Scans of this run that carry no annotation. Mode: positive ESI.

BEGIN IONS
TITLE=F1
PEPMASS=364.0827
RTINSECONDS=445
165.978 11
166.988 20
167.991 20
168.994 8
169.102 5
171.066 9
179.088 6
181.070 7
182.075 4
183.079 21
194.014 6
197.107 12
199.047 7
200.045 8
214.105 6
215.098 5
224.052 10
236.201 6
244.025 5
253.105 7
260.021 60
260.054 17
261.021 11
262.011 11
263.025 6
264.048 4
267.052 8
284.264 5
286.036 100
286.069 9
286.141 6
287.039 15
316.052 7
340.385 6
359.081 7
364.082 83
END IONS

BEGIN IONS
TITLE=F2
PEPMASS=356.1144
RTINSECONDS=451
166.985 8
189.132 39
191.141 36
266.064 16
267.072 6
269.164 16
272.014 10
278.049 10
300.052 38
302.041 11
322.129 11
323.121 11
340.234 11
341.173 7
353.346 10
354.323 10
356.112 100
END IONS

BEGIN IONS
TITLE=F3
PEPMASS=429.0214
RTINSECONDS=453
166.996 3
167.995 14
168.044 2
169.993 3
177.090 3
191.153 5
193.972 3
202.069 4
206.902 4
229.056 4
234.042 26
260.854 4
261.163 2
262.037 100
263.034 36
264.032 31
264.255 2
296.724 2
315.163 5
317.204 3
341.177 3
346.035 4
356.712 1
359.210 1
360.189 2
END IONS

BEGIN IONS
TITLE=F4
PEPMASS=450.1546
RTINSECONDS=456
166.985 13
189.125 17
195.075 8
198.068 9
199.110 12
209.071 19
209.095 10
227.117 13
260.017 66
261.024 11
261.148 21
262.023 21
263.055 17
270.157 15
270.801 6
280.853 10
283.163 39
291.232 18
302.052 9
315.308 14
316.082 100
317.089 16
318.051 12
318.078 40
320.970 5
348.857 15
353.085 11
375.312 15
394.090 82
395.096 30
406.227 11
415.147 8
END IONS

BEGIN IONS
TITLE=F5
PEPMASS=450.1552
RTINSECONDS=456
167.991 6
185.092 4
189.130 4
199.110 8
202.096 3
208.024 5
212.080 5
213.089 8
213.135 5
225.122 5
227.102 7
229.116 6
252.147 4
260.019 47
261.024 8
262.022 8
266.164 5
269.161 8
283.166 14
294.319 5
300.047 9
316.084 100
317.087 13
318.083 6
336.098 4
342.173 5
356.117 19
357.129 4
363.290 5
375.074 4
394.091 100
395.092 16
396.085 7
434.221 4
447.300 4
450.152 59
END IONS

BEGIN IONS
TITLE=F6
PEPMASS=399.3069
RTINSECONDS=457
182.090 12
206.117 20
213.954 12
220.926 15
230.071 15
243.033 12
245.044 14
246.918 8
305.243 13
312.134 14
315.167 15
317.197 9
323.155 11
338.977 11
340.256 12
341.179 36
343.190 7
350.177 12
356.099 14
359.186 62
360.191 14
361.195 9
364.203 16
375.149 8
377.205 27
379.312 9
381.168 6
399.305 100
END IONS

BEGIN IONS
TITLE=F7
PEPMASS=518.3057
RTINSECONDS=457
188.142 60
211.130 5
217.136 7
222.144 8
228.099 21
237.131 7
250.973 7
254.161 6
268.120 5
274.816 6
300.205 5
308.218 6
310.181 37
311.186 10
318.153 5
318.918 6
329.207 7
336.199 17
341.270 7
349.177 7
352.007 7
357.143 6
368.902 5
377.205 6
385.139 5
391.204 8
399.161 7
412.901 6
414.241 100
415.247 37
416.257 8
417.254 5
452.188 5
457.321 5
461.202 5
518.309 5
END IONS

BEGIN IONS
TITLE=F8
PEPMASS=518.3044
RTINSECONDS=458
171.118 6
188.143 52
189.148 12
201.032 13
209.106 4
226.118 7
226.157 7
228.103 16
232.134 5
235.000 6
256.982 7
308.207 8
309.192 6
310.181 48
311.183 10
320.198 14
331.115 7
331.211 5
336.191 13
340.837 6
343.227 9
347.194 5
350.311 9
351.220 6
352.996 10
362.204 7
381.179 8
399.128 8
414.243 100
415.243 8
418.209 9
434.967 7
440.264 5
460.272 5
474.942 7
505.341 6
END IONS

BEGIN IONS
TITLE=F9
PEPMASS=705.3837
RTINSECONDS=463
166.095 7
199.097 7
229.143 8
255.134 7
269.129 6
283.260 7
294.871 6
318.063 6
322.163 5
329.173 6
345.026 7
349.151 7
352.285 6
359.217 6
377.318 6
395.214 8
399.140 14
429.360 6
484.943 7
485.283 9
507.276 5
520.272 7
557.420 8
580.219 5
581.972 7
582.184 6
594.333 6
629.325 8
644.384 5
645.227 6
647.316 6
658.440 8
665.382 12
683.192 7
688.350 5
705.382 100
END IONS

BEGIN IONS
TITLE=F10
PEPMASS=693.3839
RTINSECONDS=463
242.091 4
262.122 3
297.311 3
300.126 4
307.266 5
309.271 3
316.220 3
331.135 2
334.170 3
350.170 4
356.109 3
363.114 5
367.160 3
412.222 6
419.213 4
469.053 3
473.087 2
474.089 4
523.453 3
524.256 3
530.538 3
535.290 3
538.996 4
549.482 3
569.334 2
582.366 4
625.139 3
635.378 3
635.798 3
670.004 4
675.348 4
690.630 3
691.307 3
691.367 5
691.465 8
693.381 100
END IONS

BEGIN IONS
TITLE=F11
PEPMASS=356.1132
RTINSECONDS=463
173.028 3
175.113 5
176.112 4
179.990 4
189.128 24
190.133 18
207.084 11
208.088 6
217.193 3
229.118 3
237.224 2
248.050 3
254.059 4
254.247 5
259.209 3
265.071 3
266.065 28
267.070 19
268.070 2
276.095 3
297.112 5
300.053 70
301.055 15
302.045 6
308.107 5
309.114 5
322.127 35
323.131 12
324.129 4
328.266 4
336.332 9
337.327 7
339.227 3
341.175 4
354.284 5
356.113 100
END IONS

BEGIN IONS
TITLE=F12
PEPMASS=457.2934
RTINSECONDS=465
181.128 10
213.080 9
233.138 8
235.013 7
239.102 8
245.153 6
249.210 11
253.074 6
269.103 6
273.051 5
297.115 10
306.131 5
310.067 6
318.165 6
343.226 5
357.330 5
359.193 7
369.231 5
395.215 5
396.218 5
399.130 6
399.230 5
408.109 6
418.211 9
418.238 5
431.303 6
434.209 7
435.253 4
436.243 4
437.234 5
455.346 5
457.289 100
END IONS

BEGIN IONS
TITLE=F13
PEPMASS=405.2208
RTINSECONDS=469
182.110 9
188.909 15
191.092 9
207.114 11
216.099 10
221.094 7
234.102 19
238.189 10
243.117 5
249.076 6
249.127 100
250.132 24
251.137 7
281.049 13
283.154 8
286.102 9
299.121 10
310.066 7
325.024 8
327.175 100
328.177 39
328.321 8
331.842 5
352.116 6
359.187 9
END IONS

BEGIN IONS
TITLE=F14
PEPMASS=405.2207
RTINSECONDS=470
167.103 4
178.081 7
193.097 13
220.089 7
221.091 6
223.107 9
233.087 4
234.103 3
239.141 3
249.129 51
250.134 15
251.133 9
261.116 5
263.194 3
277.046 5
282.282 4
327.175 100
328.175 7
335.179 6
336.967 5
343.098 4
343.265 2
361.194 3
366.417 5
368.270 4
383.212 3
387.386 4
388.333 3
END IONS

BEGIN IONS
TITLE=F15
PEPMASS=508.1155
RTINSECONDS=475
187.027 14
190.167 11
203.058 11
205.096 17
213.051 15
217.146 14
222.998 12
231.055 100
232.060 40
235.037 10
259.057 35
261.057 9
265.718 13
267.133 12
268.231 8
269.809 17
271.032 15
279.116 9
291.093 14
341.134 22
341.206 11
344.132 6
371.180 17
381.327 9
382.913 14
391.187 11
403.779 10
453.096 14
505.310 9
506.351 9
END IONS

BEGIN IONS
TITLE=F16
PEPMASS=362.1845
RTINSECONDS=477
187.010 13
193.100 29
202.105 15
202.167 8
211.132 9
245.132 19
248.113 12
257.126 39
268.295 5
280.065 10
282.093 7
285.103 56
286.105 13
303.110 52
304.112 10
321.085 8
321.125 8
331.065 10
340.308 9
349.088 10
353.154 10
360.360 18
362.188 100
END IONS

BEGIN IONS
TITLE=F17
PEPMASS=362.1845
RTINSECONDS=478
207.075 21
224.197 40
234.114 26
258.125 32
268.093 26
268.297 42
269.311 24
298.165 37
303.112 23
305.899 11
307.200 10
320.919 25
321.121 39
338.158 41
351.161 24
360.114 12
360.236 43
360.367 100
362.185 63
END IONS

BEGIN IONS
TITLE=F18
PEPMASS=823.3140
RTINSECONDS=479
198.861 4
229.952 4
240.026 4
289.920 4
290.171 5
305.814 4
308.767 4
368.720 5
426.112 5
429.091 3
435.211 3
454.871 3
473.274 3
474.233 3
554.000 5
554.032 3
606.294 3
649.032 3
672.211 3
674.747 6
694.434 4
705.229 4
707.399 100
708.396 31
709.414 11
710.416 3
724.215 6
726.523 3
759.342 3
761.333 4
762.430 3
787.425 3
796.338 3
819.441 4
820.419 3
821.298 4
END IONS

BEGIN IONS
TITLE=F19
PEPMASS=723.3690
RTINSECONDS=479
176.062 11
183.055 12
202.164 10
215.106 13
216.047 13
225.105 9
239.154 10
245.110 11
267.148 13
311.295 69
312.300 16
313.305 13
424.690 11
432.234 9
440.138 9
446.989 10
499.163 12
515.777 11
536.097 9
538.474 9
551.301 8
553.510 10
558.328 8
580.561 12
586.690 18
600.495 11
618.444 9
663.348 9
685.435 9
693.391 11
695.215 12
721.377 9
723.366 100
END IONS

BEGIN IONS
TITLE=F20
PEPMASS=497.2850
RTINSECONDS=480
184.074 15
185.079 10
194.105 6
197.056 11
200.103 12
201.090 11
206.082 10
224.075 11
225.132 11
241.167 6
244.108 6
245.118 10
246.098 11
265.040 12
269.126 7
270.856 13
275.142 8
283.259 9
291.991 13
311.293 7
321.820 10
330.105 4
342.972 8
358.203 10
359.202 4
373.268 8
436.269 6
447.186 7
467.227 8
478.280 7
494.381 13
497.282 100
END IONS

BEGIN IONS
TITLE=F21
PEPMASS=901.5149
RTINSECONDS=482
173.081 30
184.074 11
193.121 14
211.134 100
217.106 31
229.145 32
255.159 74
256.162 15
257.160 11
273.162 12
307.260 14
311.220 12
321.163 11
329.232 38
339.175 31
357.189 17
358.226 11
383.198 26
401.215 74
402.224 48
427.229 21
437.183 11
439.265 27
445.247 43
457.276 21
483.298 32
484.304 16
509.282 12
573.290 21
574.302 13
629.357 49
630.357 18
673.372 26
801.432 17
845.959 11
901.528 87
END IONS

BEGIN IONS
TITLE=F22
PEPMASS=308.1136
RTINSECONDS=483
166.983 9
167.996 100
168.997 7
169.991 17
176.104 9
194.008 6
195.982 8
201.090 6
203.119 6
204.151 6
207.103 5
209.077 5
220.073 4
229.013 7
239.125 6
260.246 5
291.112 4
306.160 11
306.194 5
308.117 72
END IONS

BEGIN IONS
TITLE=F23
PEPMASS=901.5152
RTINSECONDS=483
173.081 15
193.121 10
211.131 58
212.140 13
217.107 27
229.145 50
230.151 9
255.159 45
274.974 10
311.194 11
327.138 10
339.178 13
346.152 9
357.190 17
358.189 14
366.706 10
401.217 100
403.241 16
404.225 10
427.229 13
439.271 28
445.247 45
446.245 23
483.287 23
537.267 14
573.293 16
573.333 10
613.320 13
629.351 33
630.369 21
669.989 13
801.412 17
842.499 11
847.432 50
883.503 12
901.509 53
END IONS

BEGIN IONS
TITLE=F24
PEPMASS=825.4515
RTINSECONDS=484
193.122 18
210.967 15
211.132 90
214.127 30
225.103 14
229.143 89
230.151 21
239.091 17
248.150 14
269.088 45
277.061 20
293.179 17
305.114 24
309.291 19
311.312 14
329.227 17
339.174 20
343.104 17
352.174 16
361.113 56
362.123 20
369.185 20
379.154 15
419.733 16
439.277 41
457.286 40
461.203 27
479.216 100
553.328 14
579.293 16
580.267 15
702.308 15
707.407 18
708.394 31
709.400 20
802.536 14
END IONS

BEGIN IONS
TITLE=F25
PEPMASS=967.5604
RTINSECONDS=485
204.002 1
211.180 1
243.155 1
280.107 2
287.142 1
312.218 1
329.235 1
340.177 2
378.324 1
405.071 1
429.161 1
440.274 1
452.281 1
458.295 1
479.204 1
486.804 1
521.855 1
525.347 1
569.301 1
579.511 1
593.163 1
647.455 1
650.449 1
662.499 1
663.336 1
678.279 1
681.439 1
708.402 1
749.823 1
793.393 1
836.443 1
847.433 2
861.712 1
924.501 1
964.627 1
967.558 100
END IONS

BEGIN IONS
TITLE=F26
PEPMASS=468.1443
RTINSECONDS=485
178.043 2
184.166 2
198.137 2
202.080 2
209.094 2
211.148 5
217.108 3
221.091 4
221.142 2
222.102 3
223.110 4
224.121 3
253.190 5
260.019 9
262.019 2
285.125 2
286.032 13
287.144 15
288.141 5
299.204 4
311.296 10
312.048 13
312.297 3
313.047 2
314.048 3
328.327 2
364.082 100
364.175 2
365.082 33
366.082 7
367.078 3
368.353 20
369.354 9
390.104 10
391.101 5
468.144 88
END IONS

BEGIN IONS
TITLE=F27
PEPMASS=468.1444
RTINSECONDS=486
169.101 2
203.023 2
209.103 3
210.104 3
211.148 4
212.157 2
221.094 4
222.112 2
223.112 4
224.134 3
239.139 2
253.193 6
260.021 11
261.019 3
286.037 12
287.140 12
287.223 2
288.146 4
299.145 4
300.152 3
311.297 23
312.053 7
312.301 5
313.062 3
328.322 4
356.129 2
364.081 100
365.087 20
366.078 8
368.353 32
369.356 4
390.099 13
394.362 3
414.161 3
415.235 2
468.144 62
END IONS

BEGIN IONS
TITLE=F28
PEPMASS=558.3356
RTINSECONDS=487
225.074 3
225.125 2
235.814 4
239.143 100
240.148 8
254.824 3
275.021 3
311.290 3
341.319 2
343.206 43
343.730 2
344.216 6
344.286 3
345.201 4
370.242 3
391.213 2
407.058 2
409.214 3
443.381 3
447.282 3
496.297 2
500.282 2
501.265 4
502.202 2
523.090 2
523.244 23
524.248 10
527.343 3
543.193 4
553.175 4
555.157 3
555.294 3
555.450 2
555.520 3
556.357 3
556.525 2
END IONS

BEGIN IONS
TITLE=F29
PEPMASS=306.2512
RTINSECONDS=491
175.147 5
176.150 7
177.163 5
178.165 7
189.163 26
191.166 7
199.109 5
199.150 10
201.158 6
203.176 41
204.175 6
217.200 8
221.154 3
222.153 3
227.184 15
230.195 9
230.269 3
259.244 100
260.210 7
260.247 23
269.227 17
287.240 8
END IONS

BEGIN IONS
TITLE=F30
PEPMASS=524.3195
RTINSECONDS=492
173.079 7
174.070 6
184.081 100
184.125 6
185.079 4
186.092 10
191.143 25
192.147 12
208.115 5
212.031 4
223.097 9
225.093 5
232.105 7
245.020 6
253.078 5
260.007 4
274.074 5
285.267 4
305.121 4
325.219 6
327.095 4
334.182 5
334.211 4
346.218 10
347.208 4
355.174 7
355.937 5
368.362 3
437.236 4
444.234 5
457.269 4
480.298 5
506.299 5
521.282 5
521.897 4
522.317 5
END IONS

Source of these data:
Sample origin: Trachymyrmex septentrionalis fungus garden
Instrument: maXis
Material: fungus garden
Method: C18 reversed phase, ESI, maXis Q-TOF
Extract: dichloromethane/methanol
Study: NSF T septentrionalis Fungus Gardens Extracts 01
